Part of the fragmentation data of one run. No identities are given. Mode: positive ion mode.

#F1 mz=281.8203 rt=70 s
| M/Z | Rel. Int. |
| ----- | ----- |
| 265.242 | 153 |
| 263.132 | 125 |
| 262.132 | 44 |
| 252.158 | 51 |
| 248.001 | 40 |
| 247.277 | 268 |
| 245.148 | 49 |
| 244.135 | 34 |
| 182.081 | 141 |
| 181.057 | 127 |
| 180.054 | 999 |
| 177.118 | 44 |
| 165.056 | 60 |
| 153.102 | 76 |
| 150.038 | 32 |
| 149.165 | 50 |
| 139.049 | 33 |
| 111.123 | 37 |

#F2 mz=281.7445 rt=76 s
| M/Z | Rel. Int. |
| ----- | ----- |
| 265.193 | 187 |
| 263.174 | 108 |
| 262.147 | 42 |
| 252.129 | 53 |
| 249.091 | 56 |
| 247.210 | 239 |
| 245.122 | 77 |
| 231.099 | 37 |
| 191.148 | 41 |
| 182.054 | 123 |
| 181.005 | 85 |
| 180.051 | 999 |
| 153.089 | 119 |
| 149.103 | 62 |
| 148.026 | 35 |
| 135.122 | 48 |
| 121.130 | 35 |
| 109.134 | 34 |

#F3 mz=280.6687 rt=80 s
| M/Z | Rel. Int. |
| ----- | ----- |
| 263.143 | 65 |
| 262.068 | 34 |
| 261.211 | 61 |
| 252.111 | 48 |
| 248.193 | 32 |
| 245.218 | 54 |
| 183.158 | 26 |
| 182.049 | 101 |
| 181.057 | 65 |
| 180.037 | 999 |
| 153.122 | 137 |
| 150.973 | 32 |
| 150.130 | 31 |
| 149.078 | 71 |
| 148.021 | 56 |
| 147.088 | 49 |
| 120.119 | 39 |
| 109.078 | 32 |

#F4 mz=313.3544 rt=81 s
| M/Z | Rel. Int. |
| ----- | ----- |
| 297.184 | 730 |
| 296.294 | 999 |
| 296.028 | 222 |
| 295.208 | 888 |
| 294.120 | 309 |
| 275.955 | 197 |
| 258.100 | 170 |
| 257.235 | 605 |
| 253.870 | 228 |
| 239.054 | 666 |
| 228.132 | 250 |
| 227.207 | 220 |
| 221.272 | 200 |
| 215.147 | 181 |
| 165.087 | 237 |
| 135.114 | 232 |
| 109.141 | 409 |
| 103.034 | 168 |

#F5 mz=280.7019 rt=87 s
| M/Z | Rel. Int. |
| ----- | ----- |
| 263.185 | 116 |
| 262.075 | 35 |
| 249.101 | 48 |
| 245.175 | 42 |
| 243.075 | 33 |
| 207.066 | 25 |
| 205.052 | 46 |
| 189.135 | 25 |
| 182.060 | 143 |
| 181.045 | 115 |
| 180.044 | 999 |
| 153.074 | 148 |
| 149.961 | 72 |
| 148.955 | 65 |
| 147.971 | 65 |
| 147.091 | 61 |
| 123.135 | 73 |
| 120.071 | 76 |

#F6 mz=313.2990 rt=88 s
| M/Z | Rel. Int. |
| ----- | ----- |
| 297.197 | 524 |
| 296.303 | 999 |
| 295.968 | 328 |
| 295.139 | 695 |
| 294.050 | 507 |
| 275.199 | 497 |
| 254.153 | 265 |
| 253.837 | 311 |
| 253.116 | 299 |
| 237.212 | 514 |
| 227.066 | 261 |
| 219.159 | 380 |
| 209.104 | 261 |
| 172.084 | 314 |
| 170.959 | 327 |
| 123.109 | 436 |
| 111.105 | 353 |
| 109.078 | 498 |

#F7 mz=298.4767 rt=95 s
| M/Z | Rel. Int. |
| ----- | ----- |
| 281.083 | 126 |
| 280.059 | 999 |
| 279.282 | 79 |
| 230.102 | 28 |
| 186.940 | 56 |
| 185.936 | 43 |
| 182.121 | 36 |
| 181.006 | 71 |
| 180.041 | 626 |
| 153.047 | 48 |
| 123.139 | 21 |

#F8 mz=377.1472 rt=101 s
| M/Z | Rel. Int. |
| ----- | ----- |
| 361.253 | 772 |
| 360.333 | 338 |
| 359.842 | 185 |
| 359.230 | 565 |
| 340.261 | 284 |
| 330.153 | 250 |
| 293.258 | 233 |
| 252.064 | 183 |
| 251.155 | 999 |
| 249.091 | 317 |
| 209.038 | 217 |
| 197.143 | 308 |
| 195.105 | 360 |
| 181.029 | 260 |
| 171.062 | 414 |
| 159.078 | 687 |
| 158.202 | 187 |
| 154.965 | 206 |

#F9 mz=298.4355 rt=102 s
| M/Z | Rel. Int. |
| ----- | ----- |
| 281.078 | 169 |
| 280.095 | 999 |
| 279.210 | 66 |
| 263.304 | 33 |
| 252.153 | 34 |
| 187.061 | 38 |
| 185.912 | 34 |
| 182.007 | 42 |
| 181.029 | 39 |
| 180.049 | 593 |
| 153.061 | 62 |

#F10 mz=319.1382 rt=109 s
| M/Z | Rel. Int. |
| ----- | ----- |
| 302.106 | 171 |
| 301.047 | 999 |
| 300.266 | 33 |
| 300.030 | 54 |
| 299.209 | 233 |
| 298.998 | 141 |
| 290.077 | 63 |
| 285.131 | 41 |
| 284.141 | 40 |
| 283.127 | 270 |
| 267.062 | 100 |
| 265.051 | 92 |
| 257.056 | 39 |
| 247.019 | 47 |
| 231.010 | 59 |
| 211.044 | 235 |
| 155.805 | 31 |
| 133.096 | 33 |

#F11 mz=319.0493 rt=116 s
| M/Z | Rel. Int. |
| ----- | ----- |
| 301.979 | 133 |
| 301.090 | 999 |
| 300.264 | 54 |
| 299.295 | 195 |
| 299.044 | 161 |
| 290.048 | 76 |
| 284.162 | 37 |
| 283.084 | 247 |
| 282.072 | 45 |
| 272.122 | 82 |
| 265.013 | 82 |
| 255.130 | 63 |
| 253.171 | 50 |
| 237.067 | 61 |
| 231.006 | 93 |
| 211.070 | 164 |
| 161.934 | 53 |
| 151.089 | 56 |

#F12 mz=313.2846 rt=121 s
| M/Z | Rel. Int. |
| ----- | ----- |
| 298.084 | 218 |
| 297.108 | 596 |
| 296.864 | 245 |
| 296.265 | 999 |
| 295.815 | 214 |
| 295.068 | 490 |
| 293.218 | 246 |
| 280.078 | 223 |
| 257.246 | 447 |
| 253.195 | 343 |
| 243.207 | 219 |
| 237.225 | 465 |
| 219.212 | 314 |
| 215.105 | 307 |
| 191.059 | 243 |
| 175.902 | 257 |
| 123.070 | 318 |
| 109.060 | 320 |

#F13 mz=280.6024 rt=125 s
| M/Z | Rel. Int. |
| ----- | ----- |
| 263.162 | 83 |
| 261.980 | 50 |
| 252.130 | 32 |
| 250.968 | 29 |
| 245.099 | 53 |
| 209.258 | 33 |
| 204.916 | 41 |
| 182.071 | 171 |
| 181.075 | 78 |
| 180.080 | 999 |
| 178.055 | 26 |
| 174.070 | 26 |
| 153.037 | 135 |
| 150.095 | 37 |
| 149.078 | 52 |
| 148.063 | 28 |
| 123.101 | 58 |
| 120.019 | 57 |

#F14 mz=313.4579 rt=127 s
| M/Z | Rel. Int. |
| ----- | ----- |
| 297.186 | 677 |
| 296.292 | 879 |
| 295.033 | 999 |
| 294.076 | 411 |
| 286.212 | 250 |
| 267.959 | 187 |
| 267.137 | 265 |
| 257.084 | 221 |
| 252.932 | 245 |
| 239.298 | 204 |
| 237.211 | 242 |
| 199.120 | 204 |
| 179.205 | 252 |
| 161.177 | 372 |
| 153.096 | 193 |
| 110.996 | 218 |
| 103.060 | 276 |
| 102.112 | 219 |

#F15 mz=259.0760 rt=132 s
| M/Z | Rel. Int. |
| ----- | ----- |
| 241.086 | 468 |
| 239.890 | 539 |
| 239.087 | 999 |
| 238.799 | 456 |
| 235.829 | 444 |
| 231.228 | 507 |
| 230.928 | 296 |
| 221.130 | 627 |
| 211.111 | 791 |
| 203.022 | 332 |
| 201.092 | 417 |
| 200.210 | 304 |
| 178.960 | 683 |
| 174.030 | 708 |
| 159.009 | 329 |
| 147.124 | 365 |
| 129.928 | 368 |
| 101.107 | 435 |

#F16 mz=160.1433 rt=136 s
| M/Z | Rel. Int. |
| ----- | ----- |
| 149.928 | 252 |
| 141.919 | 999 |
| 139.961 | 164 |
| 121.927 | 66 |
| 114.989 | 37 |

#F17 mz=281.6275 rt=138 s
| M/Z | Rel. Int. |
| ----- | ----- |
| 265.198 | 187 |
| 263.124 | 91 |
| 262.059 | 138 |
| 247.242 | 169 |
| 245.119 | 67 |
| 244.024 | 58 |
| 182.042 | 103 |
| 181.070 | 103 |
| 180.049 | 999 |
| 178.040 | 72 |
| 168.107 | 47 |
| 165.064 | 44 |
| 163.125 | 60 |
| 153.022 | 92 |
| 149.104 | 48 |
| 135.100 | 41 |
| 123.026 | 44 |
| 120.068 | 53 |

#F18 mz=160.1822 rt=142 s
| M/Z | Rel. Int. |
| ----- | ----- |
| 149.865 | 78 |
| 148.892 | 139 |
| 141.923 | 999 |
| 141.060 | 125 |
| 140.010 | 124 |
| 114.994 | 110 |

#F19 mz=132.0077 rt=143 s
| M/Z | Rel. Int. |
| ----- | ----- |
| 114.016 | 999 |

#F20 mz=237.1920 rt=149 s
| M/Z | Rel. Int. |
| ----- | ----- |
| 219.018 | 63 |
| 195.025 | 224 |
| 177.004 | 113 |
| 149.974 | 39 |
| 118.067 | 999 |
| 108.027 | 44 |

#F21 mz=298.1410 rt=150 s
| M/Z | Rel. Int. |
| ----- | ----- |
| 281.036 | 142 |
| 280.068 | 999 |
| 279.240 | 80 |
| 275.721 | 26 |
| 262.156 | 27 |
| 252.158 | 34 |
| 237.991 | 24 |
| 209.102 | 21 |
| 186.894 | 40 |
| 185.987 | 66 |
| 182.021 | 61 |
| 180.975 | 46 |
| 180.048 | 626 |
| 153.067 | 78 |

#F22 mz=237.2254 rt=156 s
| M/Z | Rel. Int. |
| ----- | ----- |
| 219.031 | 60 |
| 217.016 | 34 |
| 207.005 | 25 |
| 194.997 | 183 |
| 177.869 | 24 |
| 176.979 | 43 |
| 175.994 | 20 |
| 149.973 | 113 |
| 118.048 | 999 |
| 108.035 | 48 |

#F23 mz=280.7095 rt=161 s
| M/Z | Rel. Int. |
| ----- | ----- |
| 263.157 | 47 |
| 262.907 | 34 |
| 262.095 | 49 |
| 261.079 | 40 |
| 252.110 | 82 |
| 249.064 | 38 |
| 245.198 | 115 |
| 204.936 | 58 |
| 188.102 | 29 |
| 182.059 | 121 |
| 181.032 | 68 |
| 180.049 | 999 |
| 167.081 | 29 |
| 153.092 | 119 |
| 149.162 | 56 |
| 148.020 | 35 |
| 138.095 | 27 |
| 120.097 | 47 |

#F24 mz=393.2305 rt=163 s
| M/Z | Rel. Int. |
| ----- | ----- |
| 377.260 | 767 |
| 376.890 | 349 |
| 376.245 | 909 |
| 375.135 | 469 |
| 374.036 | 250 |
| 371.301 | 234 |
| 335.167 | 253 |
| 334.053 | 293 |
| 297.115 | 248 |
| 291.171 | 235 |
| 279.130 | 235 |
| 269.167 | 673 |
| 268.152 | 999 |
| 267.095 | 629 |
| 265.055 | 264 |
| 251.188 | 420 |
| 199.075 | 221 |
| 148.978 | 865 |

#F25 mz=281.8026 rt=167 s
| M/Z | Rel. Int. |
| ----- | ----- |
| 265.264 | 212 |
| 263.097 | 73 |
| 262.072 | 58 |
| 248.147 | 68 |
| 247.202 | 263 |
| 245.200 | 58 |
| 237.040 | 38 |
| 219.994 | 39 |
| 183.081 | 52 |
| 182.031 | 113 |
| 181.053 | 144 |
| 180.041 | 999 |
| 177.150 | 40 |
| 153.076 | 101 |
| 148.036 | 47 |
| 135.154 | 40 |
| 111.138 | 54 |
| 107.139 | 36 |

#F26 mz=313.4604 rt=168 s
| M/Z | Rel. Int. |
| ----- | ----- |
| 297.226 | 157 |
| 296.961 | 244 |
| 296.129 | 882 |
| 295.104 | 999 |
| 294.337 | 169 |
| 293.862 | 394 |
| 271.241 | 135 |
| 269.792 | 347 |
| 257.192 | 770 |
| 255.178 | 150 |
| 202.991 | 212 |
| 202.084 | 159 |
| 184.147 | 172 |
| 182.997 | 328 |
| 172.125 | 214 |
| 161.116 | 220 |
| 135.178 | 142 |
| 131.115 | 286 |

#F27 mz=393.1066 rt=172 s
| M/Z | Rel. Int. |
| ----- | ----- |
| 377.322 | 273 |
| 376.309 | 281 |
| 376.109 | 176 |
| 375.230 | 170 |
| 356.007 | 138 |
| 349.932 | 133 |
| 348.071 | 125 |
| 279.019 | 332 |
| 278.231 | 125 |
| 269.234 | 196 |
| 268.159 | 999 |
| 267.143 | 220 |
| 260.816 | 185 |
| 251.170 | 393 |
| 250.077 | 127 |
| 199.167 | 119 |
| 195.114 | 134 |
| 149.003 | 795 |

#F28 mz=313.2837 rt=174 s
| M/Z | Rel. Int. |
| ----- | ----- |
| 297.104 | 311 |
| 296.285 | 158 |
| 296.007 | 280 |
| 295.210 | 999 |
| 294.032 | 141 |
| 277.265 | 147 |
| 266.029 | 134 |
| 257.168 | 250 |
| 243.122 | 164 |
| 239.216 | 319 |
| 229.106 | 181 |
| 222.120 | 208 |
| 195.811 | 164 |
| 195.104 | 187 |
| 177.078 | 255 |
| 160.990 | 176 |
| 110.084 | 144 |
| 109.078 | 162 |

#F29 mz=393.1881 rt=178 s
| M/Z | Rel. Int. |
| ----- | ----- |
| 377.329 | 446 |
| 377.145 | 214 |
| 376.309 | 350 |
| 376.007 | 173 |
| 375.731 | 206 |
| 375.272 | 401 |
| 362.335 | 147 |
| 349.156 | 191 |
| 335.191 | 266 |
| 334.048 | 169 |
| 279.057 | 434 |
| 269.171 | 617 |
| 268.128 | 999 |
| 267.164 | 504 |
| 259.994 | 196 |
| 251.097 | 383 |
| 166.953 | 151 |
| 149.014 | 871 |

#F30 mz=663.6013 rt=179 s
| M/Z | Rel. Int. |
| ----- | ----- |
| 646.586 | 53 |
| 627.945 | 49 |
| 625.929 | 47 |
| 618.810 | 51 |
| 617.094 | 67 |
| 616.757 | 48 |
| 616.367 | 45 |
| 615.947 | 84 |
| 609.367 | 52 |
| 608.356 | 213 |
| 607.288 | 999 |
| 589.855 | 48 |
| 553.241 | 101 |
| 552.296 | 436 |
| 551.294 | 697 |
| 548.992 | 56 |
| 496.246 | 283 |
| 495.206 | 201 |

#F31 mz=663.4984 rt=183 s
| M/Z | Rel. Int. |
| ----- | ----- |
| 654.090 | 51 |
| 644.465 | 61 |
| 644.019 | 58 |
| 635.658 | 68 |
| 627.049 | 49 |
| 618.520 | 48 |
| 617.982 | 52 |
| 616.723 | 88 |
| 608.242 | 272 |
| 607.323 | 999 |
| 553.315 | 93 |
| 552.400 | 74 |
| 552.226 | 335 |
| 551.231 | 686 |
| 497.461 | 67 |
| 496.196 | 243 |
| 495.187 | 213 |
| 336.084 | 68 |

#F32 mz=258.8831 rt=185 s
| M/Z | Rel. Int. |
| ----- | ----- |
| 241.117 | 227 |
| 239.780 | 246 |
| 239.220 | 565 |
| 235.800 | 284 |
| 230.144 | 219 |
| 214.033 | 198 |
| 212.240 | 240 |
| 196.034 | 462 |
| 187.179 | 300 |
| 186.209 | 289 |
| 173.938 | 999 |
| 147.101 | 658 |
| 145.164 | 178 |
| 132.129 | 525 |
| 130.050 | 849 |
| 129.071 | 241 |
| 117.115 | 306 |
| 109.116 | 222 |

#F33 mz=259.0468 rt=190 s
| M/Z | Rel. Int. |
| ----- | ----- |
| 242.197 | 250 |
| 241.014 | 999 |
| 240.149 | 929 |
| 235.753 | 402 |
| 234.897 | 290 |
| 233.850 | 320 |
| 231.056 | 341 |
| 223.847 | 244 |
| 217.985 | 189 |
| 212.053 | 189 |
| 207.084 | 191 |
| 187.081 | 466 |
| 173.988 | 355 |
| 150.959 | 239 |
| 145.091 | 241 |
| 130.053 | 217 |
| 115.102 | 230 |
| 109.146 | 232 |

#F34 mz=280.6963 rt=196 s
| M/Z | Rel. Int. |
| ----- | ----- |
| 262.061 | 50 |
| 252.156 | 81 |
| 249.101 | 63 |
| 248.040 | 68 |
| 245.091 | 52 |
| 235.938 | 37 |
| 234.970 | 42 |
| 204.928 | 61 |
| 182.056 | 132 |
| 181.118 | 119 |
| 180.035 | 999 |
| 160.047 | 55 |
| 154.038 | 61 |
| 153.048 | 134 |
| 149.068 | 64 |
| 148.007 | 36 |
| 137.065 | 59 |
| 105.055 | 45 |

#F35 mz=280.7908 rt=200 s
| M/Z | Rel. Int. |
| ----- | ----- |
| 264.199 | 33 |
| 263.093 | 72 |
| 262.105 | 75 |
| 261.080 | 80 |
| 252.196 | 33 |
| 249.070 | 29 |
| 248.129 | 40 |
| 247.251 | 29 |
| 245.143 | 60 |
| 189.079 | 28 |
| 182.056 | 146 |
| 181.043 | 102 |
| 180.064 | 999 |
| 168.053 | 29 |
| 153.015 | 89 |
| 149.121 | 37 |
| 148.041 | 80 |
| 135.084 | 27 |

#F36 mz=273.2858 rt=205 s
| M/Z | Rel. Int. |
| ----- | ----- |
| 257.195 | 82 |
| 256.071 | 198 |
| 255.041 | 999 |
| 254.006 | 91 |
| 253.127 | 258 |
| 245.897 | 57 |
| 237.037 | 401 |
| 231.772 | 64 |
| 227.124 | 49 |
| 225.095 | 164 |
| 219.048 | 57 |
| 214.993 | 121 |
| 209.204 | 100 |
| 208.986 | 65 |
| 195.005 | 117 |
| 181.928 | 72 |
| 168.990 | 77 |
| 144.099 | 759 |

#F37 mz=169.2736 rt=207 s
| M/Z | Rel. Int. |
| ----- | ----- |
| 150.084 | 147 |
| 149.094 | 893 |
| 131.082 | 217 |
| 126.034 | 999 |
| 109.084 | 361 |

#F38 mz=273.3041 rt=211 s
| M/Z | Rel. Int. |
| ----- | ----- |
| 256.999 | 73 |
| 256.039 | 255 |
| 255.133 | 999 |
| 254.083 | 109 |
| 253.926 | 283 |
| 253.159 | 208 |
| 250.960 | 71 |
| 241.897 | 71 |
| 236.885 | 95 |
| 231.120 | 90 |
| 229.052 | 123 |
| 225.106 | 72 |
| 219.194 | 164 |
| 212.084 | 133 |
| 205.115 | 70 |
| 161.030 | 182 |
| 149.168 | 78 |
| 144.078 | 645 |

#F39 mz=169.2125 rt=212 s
| M/Z | Rel. Int. |
| ----- | ----- |
| 150.022 | 229 |
| 149.057 | 358 |
| 145.004 | 58 |
| 139.053 | 542 |
| 130.990 | 179 |
| 126.033 | 999 |
| 107.116 | 155 |

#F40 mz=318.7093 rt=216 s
| M/Z | Rel. Int. |
| ----- | ----- |
| 302.142 | 314 |
| 301.142 | 387 |
| 300.086 | 999 |
| 299.230 | 116 |
| 283.088 | 123 |
| 276.113 | 176 |
| 274.161 | 212 |
| 258.187 | 211 |
| 257.096 | 128 |
| 256.141 | 175 |
| 242.109 | 114 |
| 208.125 | 152 |
| 196.114 | 122 |
| 166.120 | 96 |
| 154.075 | 126 |
| 153.095 | 112 |
| 147.076 | 221 |
| 138.048 | 150 |

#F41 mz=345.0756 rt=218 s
| M/Z | Rel. Int. |
| ----- | ----- |
| 327.986 | 45 |
| 327.141 | 258 |
| 326.158 | 31 |
| 314.065 | 157 |
| 313.089 | 999 |
| 298.945 | 22 |
| 169.099 | 132 |

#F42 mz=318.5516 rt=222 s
| M/Z | Rel. Int. |
| ----- | ----- |
| 302.190 | 131 |
| 301.105 | 999 |
| 300.143 | 926 |
| 299.216 | 348 |
| 283.024 | 173 |
| 282.140 | 257 |
| 276.144 | 218 |
| 274.141 | 212 |
| 271.999 | 139 |
| 258.116 | 168 |
| 257.152 | 141 |
| 256.126 | 165 |
| 242.089 | 296 |
| 192.056 | 186 |
| 178.061 | 150 |
| 153.096 | 180 |
| 147.080 | 243 |
| 138.054 | 132 |

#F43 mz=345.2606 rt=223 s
| M/Z | Rel. Int. |
| ----- | ----- |
| 328.155 | 137 |
| 327.124 | 999 |
| 326.159 | 258 |
| 314.144 | 332 |
| 313.046 | 920 |
| 308.100 | 120 |
| 307.049 | 56 |
| 301.984 | 93 |
| 299.961 | 60 |
| 295.067 | 68 |
| 288.061 | 65 |
| 283.198 | 70 |
| 268.059 | 102 |
| 262.084 | 102 |
| 244.196 | 112 |
| 187.033 | 83 |
| 170.028 | 84 |
| 169.064 | 126 |

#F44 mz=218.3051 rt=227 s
| M/Z | Rel. Int. |
| ----- | ----- |
| 201.050 | 86 |
| 198.054 | 48 |
| 175.054 | 21 |
| 171.178 | 42 |
| 162.090 | 486 |
| 161.147 | 25 |
| 155.022 | 23 |
| 150.060 | 999 |
| 145.027 | 51 |
| 140.988 | 25 |
| 133.053 | 63 |
| 111.116 | 41 |
| 107.022 | 37 |
| 105.053 | 30 |

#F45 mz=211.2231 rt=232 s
| M/Z | Rel. Int. |
| ----- | ----- |
| 193.071 | 999 |
| 192.774 | 83 |
| 192.023 | 133 |
| 191.787 | 146 |
| 191.165 | 157 |
| 183.007 | 175 |
| 181.079 | 188 |
| 178.994 | 317 |
| 177.140 | 50 |
| 175.145 | 39 |
| 166.989 | 185 |
| 165.164 | 142 |
| 153.164 | 51 |
| 151.121 | 61 |
| 149.022 | 57 |
| 135.048 | 73 |
| 127.084 | 40 |
| 105.022 | 63 |

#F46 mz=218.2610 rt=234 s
| M/Z | Rel. Int. |
| ----- | ----- |
| 200.943 | 679 |
| 200.178 | 297 |
| 199.158 | 217 |
| 198.116 | 466 |
| 189.021 | 99 |
| 181.209 | 387 |
| 176.800 | 439 |
| 175.116 | 104 |
| 172.922 | 509 |
| 170.861 | 469 |
| 161.943 | 759 |
| 160.928 | 261 |
| 159.021 | 175 |
| 155.053 | 246 |
| 150.149 | 999 |
| 145.175 | 172 |
| 144.084 | 160 |
| 135.116 | 216 |

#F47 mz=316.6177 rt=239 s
| M/Z | Rel. Int. |
| ----- | ----- |
| 299.095 | 220 |
| 298.120 | 999 |
| 288.090 | 61 |
| 283.068 | 134 |
| 272.084 | 197 |
| 255.099 | 41 |
| 254.020 | 52 |
| 236.065 | 45 |
| 167.065 | 39 |
| 166.073 | 166 |
| 154.117 | 227 |
| 153.042 | 263 |
| 146.098 | 56 |
| 145.088 | 667 |
| 138.070 | 200 |
| 122.110 | 43 |
| 110.105 | 101 |
| 109.133 | 64 |

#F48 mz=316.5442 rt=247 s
| M/Z | Rel. Int. |
| ----- | ----- |
| 299.089 | 234 |
| 298.087 | 999 |
| 297.111 | 133 |
| 288.162 | 92 |
| 285.062 | 101 |
| 283.061 | 43 |
| 272.053 | 161 |
| 271.004 | 48 |
| 256.032 | 61 |
| 255.102 | 55 |
| 254.008 | 45 |
| 166.100 | 119 |
| 154.092 | 215 |
| 153.099 | 176 |
| 152.012 | 47 |
| 145.083 | 350 |
| 138.034 | 71 |
| 110.095 | 44 |

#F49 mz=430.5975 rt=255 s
| M/Z | Rel. Int. |
| ----- | ----- |
| 415.205 | 540 |
| 413.123 | 118 |
| 412.284 | 999 |
| 411.136 | 156 |
| 402.217 | 160 |
| 399.299 | 399 |
| 398.286 | 999 |
| 394.320 | 273 |
| 384.208 | 171 |
| 312.961 | 171 |
| 267.115 | 472 |
| 235.067 | 282 |
| 234.087 | 566 |
| 222.107 | 159 |
| 207.173 | 273 |
| 195.080 | 116 |
| 141.096 | 124 |
| 126.171 | 210 |

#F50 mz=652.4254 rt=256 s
| M/Z | Rel. Int. |
| ----- | ----- |
| 633.980 | 59 |
| 632.988 | 44 |
| 608.118 | 44 |
| 606.741 | 95 |
| 605.894 | 60 |
| 605.472 | 49 |
| 604.749 | 46 |
| 590.921 | 40 |
| 589.811 | 43 |
| 537.292 | 46 |
| 441.229 | 160 |
| 440.193 | 999 |
| 409.214 | 200 |
| 381.230 | 90 |
| 285.014 | 47 |
| 245.025 | 62 |
| 244.091 | 726 |
| 227.040 | 81 |

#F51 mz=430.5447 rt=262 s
| M/Z | Rel. Int. |
| ----- | ----- |
| 415.255 | 967 |
| 414.162 | 601 |
| 413.178 | 673 |
| 412.147 | 999 |
| 411.152 | 599 |
| 406.016 | 273 |
| 398.221 | 482 |
| 395.162 | 280 |
| 388.127 | 264 |
| 377.212 | 242 |
| 369.976 | 274 |
| 368.023 | 387 |
| 330.156 | 261 |
| 310.013 | 264 |
| 299.984 | 318 |
| 267.130 | 293 |
| 229.147 | 325 |
| 206.145 | 262 |

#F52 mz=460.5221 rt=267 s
| M/Z | Rel. Int. |
| ----- | ----- |
| 444.161 | 181 |
| 443.172 | 999 |
| 442.730 | 30 |
| 442.128 | 26 |
| 426.152 | 27 |
| 425.138 | 91 |
| 424.440 | 42 |
| 416.202 | 118 |
| 415.222 | 673 |
| 392.178 | 26 |
| 309.187 | 25 |
| 293.020 | 26 |
| 251.165 | 55 |
| 249.069 | 68 |
| 221.134 | 27 |
| 205.027 | 63 |
| 177.079 | 27 |
| 133.065 | 26 |

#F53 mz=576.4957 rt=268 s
| M/Z | Rel. Int. |
| ----- | ----- |
| 558.151 | 67 |
| 557.199 | 37 |
| 462.268 | 222 |
| 461.217 | 999 |
| 440.252 | 41 |
| 439.241 | 128 |
| 433.217 | 70 |
| 392.178 | 39 |
| 327.177 | 117 |
| 326.171 | 930 |
| 252.156 | 96 |
| 251.109 | 659 |
| 223.116 | 97 |
| 212.180 | 45 |
| 211.118 | 446 |
| 184.225 | 47 |
| 183.184 | 195 |
| 178.201 | 44 |

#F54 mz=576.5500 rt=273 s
| M/Z | Rel. Int. |
| ----- | ----- |
| 565.565 | 53 |
| 559.142 | 89 |
| 557.171 | 54 |
| 487.918 | 58 |
| 462.227 | 284 |
| 461.215 | 971 |
| 440.225 | 58 |
| 439.185 | 85 |
| 434.274 | 60 |
| 433.367 | 87 |
| 392.269 | 64 |
| 327.211 | 131 |
| 326.168 | 999 |
| 252.013 | 119 |
| 251.114 | 551 |
| 223.144 | 54 |
| 211.120 | 532 |
| 183.157 | 175 |

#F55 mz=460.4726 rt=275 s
| M/Z | Rel. Int. |
| ----- | ----- |
| 444.186 | 176 |
| 443.207 | 999 |
| 442.751 | 78 |
| 442.259 | 277 |
| 441.084 | 167 |
| 433.296 | 86 |
| 429.869 | 82 |
| 426.266 | 157 |
| 425.081 | 209 |
| 424.290 | 79 |
| 417.887 | 119 |
| 416.210 | 336 |
| 415.187 | 721 |
| 348.101 | 126 |
| 327.272 | 76 |
| 263.139 | 82 |
| 251.179 | 228 |
| 249.061 | 76 |

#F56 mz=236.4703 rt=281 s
| M/Z | Rel. Int. |
| ----- | ----- |
| 217.055 | 190 |
| 216.096 | 24 |
| 192.040 | 103 |
| 191.038 | 999 |
| 158.984 | 21 |
| 118.106 | 66 |
| 101.112 | 73 |

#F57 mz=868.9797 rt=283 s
| M/Z | Rel. Int. |
| ----- | ----- |
| 867.423 | 208 |
| 866.434 | 778 |
| 850.796 | 80 |
| 849.534 | 103 |
| 848.845 | 63 |
| 830.623 | 62 |
| 822.054 | 91 |
| 821.748 | 83 |
| 821.163 | 67 |
| 724.414 | 275 |
| 723.380 | 581 |
| 722.398 | 999 |
| 721.397 | 60 |
| 720.434 | 98 |
| 415.279 | 154 |
| 414.284 | 260 |
| 412.340 | 57 |
| 396.243 | 99 |

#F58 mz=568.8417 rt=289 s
| M/Z | Rel. Int. |
| ----- | ----- |
| 552.342 | 65 |
| 551.841 | 62 |
| 550.479 | 62 |
| 549.304 | 198 |
| 532.097 | 64 |
| 523.680 | 61 |
| 522.716 | 77 |
| 509.443 | 77 |
| 493.768 | 60 |
| 453.286 | 73 |
| 435.679 | 61 |
| 402.745 | 65 |
| 396.961 | 67 |
| 329.156 | 275 |
| 316.116 | 65 |
| 231.137 | 108 |
| 230.083 | 999 |
| 228.227 | 58 |

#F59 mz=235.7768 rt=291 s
| M/Z | Rel. Int. |
| ----- | ----- |
| 218.104 | 84 |
| 217.108 | 999 |
| 216.047 | 106 |
| 205.131 | 323 |
| 199.080 | 122 |
| 193.081 | 101 |
| 191.122 | 74 |
| 189.196 | 181 |
| 177.118 | 985 |
| 175.050 | 297 |
| 161.107 | 538 |
| 159.111 | 220 |
| 147.033 | 109 |
| 135.074 | 129 |
| 121.120 | 134 |
| 119.111 | 126 |
| 111.116 | 104 |
| 107.093 | 92 |

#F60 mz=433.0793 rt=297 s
| M/Z | Rel. Int. |
| ----- | ----- |
| 423.897 | 33 |
| 416.217 | 57 |
| 415.135 | 323 |
| 414.838 | 35 |
| 413.169 | 28 |
| 397.978 | 29 |
| 397.118 | 116 |
| 252.062 | 70 |
| 251.073 | 484 |
| 224.112 | 153 |
| 223.125 | 999 |
| 222.764 | 32 |
| 196.137 | 50 |
| 195.161 | 426 |

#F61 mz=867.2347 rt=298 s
| M/Z | Rel. Int. |
| ----- | ----- |
| 851.441 | 198 |
| 850.468 | 999 |
| 723.366 | 82 |
| 722.386 | 303 |
| 721.430 | 48 |
| 720.392 | 84 |
| 704.371 | 51 |
| 576.326 | 24 |
| 414.295 | 77 |
| 412.256 | 51 |
| 396.325 | 30 |

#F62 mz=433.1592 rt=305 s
| M/Z | Rel. Int. |
| ----- | ----- |
| 431.261 | 540 |
| 416.244 | 102 |
| 416.080 | 133 |
| 415.144 | 999 |
| 414.810 | 91 |
| 414.165 | 431 |
| 413.671 | 105 |
| 413.231 | 152 |
| 398.194 | 95 |
| 397.229 | 279 |
| 387.132 | 150 |
| 385.033 | 84 |
| 251.102 | 340 |
| 224.061 | 83 |
| 223.083 | 513 |
| 202.761 | 92 |
| 195.166 | 320 |
| 184.864 | 86 |

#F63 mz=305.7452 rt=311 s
| M/Z | Rel. Int. |
| ----- | ----- |
| 288.108 | 111 |
| 287.114 | 86 |
| 286.894 | 82 |
| 286.071 | 89 |
| 280.757 | 48 |
| 277.021 | 104 |
| 276.006 | 54 |
| 274.978 | 999 |
| 266.776 | 24 |
| 259.036 | 33 |
| 241.944 | 28 |
| 241.016 | 96 |
| 228.772 | 49 |
| 218.053 | 28 |
| 203.991 | 43 |
| 177.936 | 37 |
| 173.019 | 24 |
| 165.090 | 41 |

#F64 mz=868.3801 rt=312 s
| M/Z | Rel. Int. |
| ----- | ----- |
| 866.450 | 935 |
| 864.427 | 55 |
| 863.542 | 56 |
| 862.433 | 79 |
| 851.463 | 121 |
| 850.461 | 438 |
| 848.435 | 85 |
| 724.380 | 62 |
| 723.414 | 401 |
| 722.414 | 999 |
| 721.391 | 209 |
| 720.410 | 311 |
| 415.368 | 62 |
| 414.331 | 220 |
| 413.298 | 57 |
| 412.306 | 170 |
| 396.301 | 48 |
| 394.286 | 63 |

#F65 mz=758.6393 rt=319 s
| M/Z | Rel. Int. |
| ----- | ----- |
| 741.186 | 97 |
| 739.833 | 71 |
| 739.548 | 54 |
| 739.040 | 69 |
| 738.756 | 112 |
| 722.896 | 56 |
| 721.953 | 43 |
| 720.926 | 57 |
| 713.607 | 42 |
| 712.594 | 52 |
| 712.029 | 69 |
| 710.858 | 85 |
| 682.788 | 51 |
| 660.023 | 43 |
| 589.219 | 140 |
| 588.186 | 999 |
| 471.168 | 42 |
| 344.156 | 410 |

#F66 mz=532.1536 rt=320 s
| M/Z | Rel. Int. |
| ----- | ----- |
| 516.220 | 361 |
| 515.149 | 999 |
| 514.207 | 994 |
| 513.255 | 647 |
| 512.995 | 794 |
| 512.197 | 853 |
| 503.164 | 433 |
| 497.041 | 546 |
| 487.096 | 608 |
| 471.027 | 353 |
| 439.949 | 339 |
| 376.109 | 410 |
| 302.069 | 317 |
| 281.105 | 493 |
| 279.122 | 464 |
| 230.055 | 424 |
| 229.128 | 864 |
| 183.148 | 349 |

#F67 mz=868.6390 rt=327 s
| M/Z | Rel. Int. |
| ----- | ----- |
| 866.630 | 32 |
| 866.413 | 144 |
| 724.394 | 114 |
| 723.371 | 441 |
| 722.398 | 999 |
| 720.442 | 21 |
| 577.324 | 36 |
| 576.368 | 36 |
| 415.331 | 61 |
| 414.318 | 269 |
| 412.353 | 29 |
| 396.282 | 21 |

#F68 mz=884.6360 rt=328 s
| M/Z | Rel. Int. |
| ----- | ----- |
| 882.355 | 96 |
| 867.412 | 228 |
| 866.450 | 448 |
| 852.480 | 87 |
| 849.441 | 89 |
| 740.429 | 117 |
| 739.396 | 387 |
| 738.392 | 999 |
| 723.375 | 126 |
| 722.421 | 371 |
| 704.349 | 251 |
| 430.302 | 201 |
| 415.323 | 130 |
| 414.303 | 314 |
| 412.329 | 144 |
| 397.349 | 125 |
| 396.362 | 263 |
| 378.293 | 92 |

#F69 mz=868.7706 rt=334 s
| M/Z | Rel. Int. |
| ----- | ----- |
| 866.473 | 224 |
| 852.495 | 152 |
| 851.441 | 470 |
| 850.471 | 999 |
| 724.458 | 85 |
| 723.383 | 318 |
| 722.419 | 787 |
| 721.439 | 49 |
| 720.342 | 65 |
| 704.397 | 40 |
| 576.299 | 51 |
| 415.312 | 74 |
| 414.322 | 244 |
| 412.314 | 44 |
| 398.348 | 56 |
| 396.264 | 52 |
| 394.298 | 36 |
| 378.364 | 58 |

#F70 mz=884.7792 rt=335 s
| M/Z | Rel. Int. |
| ----- | ----- |
| 882.469 | 111 |
| 868.391 | 75 |
| 867.452 | 489 |
| 866.475 | 999 |
| 852.480 | 105 |
| 739.410 | 160 |
| 738.381 | 259 |
| 722.409 | 144 |
| 720.315 | 121 |
| 705.392 | 115 |
| 704.418 | 324 |
| 414.372 | 142 |
| 412.295 | 124 |
| 397.293 | 88 |
| 396.288 | 191 |
| 384.332 | 87 |
| 382.288 | 130 |
| 368.255 | 87 |

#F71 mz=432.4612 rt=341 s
| M/Z | Rel. Int. |
| ----- | ----- |
| 430.274 | 503 |
| 416.159 | 265 |
| 415.230 | 599 |
| 414.199 | 458 |
| 412.304 | 246 |
| 396.301 | 219 |
| 391.037 | 435 |
| 384.671 | 192 |
| 346.968 | 216 |
| 269.173 | 625 |
| 251.291 | 195 |
| 251.155 | 999 |
| 236.195 | 269 |
| 223.106 | 257 |
| 209.024 | 230 |
| 207.056 | 300 |
| 194.958 | 199 |
| 183.149 | 304 |

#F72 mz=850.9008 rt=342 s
| M/Z | Rel. Int. |
| ----- | ----- |
| 718.354 | 25 |
| 706.368 | 307 |
| 705.378 | 445 |
| 704.431 | 999 |
| 672.363 | 34 |
| 398.300 | 32 |
| 397.278 | 65 |
| 396.355 | 239 |
| 381.403 | 29 |
| 380.323 | 201 |
| 379.342 | 194 |
| 378.304 | 106 |
| 366.311 | 32 |
| 365.308 | 98 |
| 364.289 | 339 |

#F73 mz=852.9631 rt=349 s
| M/Z | Rel. Int. |
| ----- | ----- |
| 708.440 | 138 |
| 707.366 | 474 |
| 706.417 | 999 |
| 560.366 | 23 |
| 399.324 | 67 |
| 398.329 | 222 |
| 380.368 | 36 |

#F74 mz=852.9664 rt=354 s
| M/Z | Rel. Int. |
| ----- | ----- |
| 708.413 | 131 |
| 707.400 | 440 |
| 706.406 | 999 |
| 561.345 | 24 |
| 560.373 | 29 |
| 399.335 | 90 |
| 398.341 | 257 |
| 380.333 | 24 |

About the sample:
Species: Fungi
Mass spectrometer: amaZon X
Preparation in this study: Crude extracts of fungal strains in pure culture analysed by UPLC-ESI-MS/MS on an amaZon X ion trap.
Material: crude extract of pure fungal culture
Setting: root endosphere isolate
Method: UPLC-ESI-MS/MS, amaZon X
Project: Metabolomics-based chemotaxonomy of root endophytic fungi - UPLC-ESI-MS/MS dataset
